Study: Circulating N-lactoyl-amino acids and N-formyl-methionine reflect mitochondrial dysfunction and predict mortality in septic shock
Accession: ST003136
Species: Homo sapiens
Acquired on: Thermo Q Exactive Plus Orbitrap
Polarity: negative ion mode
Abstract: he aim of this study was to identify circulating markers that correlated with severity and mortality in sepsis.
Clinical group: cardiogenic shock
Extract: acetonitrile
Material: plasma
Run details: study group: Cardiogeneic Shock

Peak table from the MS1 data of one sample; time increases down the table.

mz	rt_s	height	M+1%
250.098	231	1.7e5	-
166.835	231	1.5e5	-
220.061	231	1.5e5	-
289.637	231	1.4e5	-
242.044	231	1.4e5	-
220.976	231	1.4e5	-
166.984	231	1.4e5	-
321.042	231	1.2e5	-
319.998	231	1.2e5	-
653.283	231	1.1e5	-
200.987	231	1.1e5	-
117.929	231	1.1e5	-
297.171	231	1.1e5	-
144.013	231	9.3e4	-
183.016	231	8.8e4	-
173.046	231	8.6e4	-
300.068	231	7.8e4	-
221.035	231	7.2e4	-
279.039	231	7.0e4	-
398.105	231	6.2e4	-
226.817	231	6.1e4	-
321.119	231	5.5e4	-
171.832	231	4.8e4	-
298.043	232	9.3e5	13
267.124	232	8.9e5	15
159.103	232	8.7e5	-
251.095	232	8.1e5	-
225.114	232	6.8e5	11
511.292	232	6.4e5	32
150.887	232	5.3e5	-
152.884	232	5.3e5	-
267.074	232	4.9e5	-
268.801	232	4.8e5	-
157.027	232	4.6e5	-
213.017	232	4.4e5	-
147.047	232	4.0e5	-
270.798	232	3.6e5	-
355.068	232	3.1e5	-
210.843	232	3.1e5	-
98.967	232	3.1e5	-
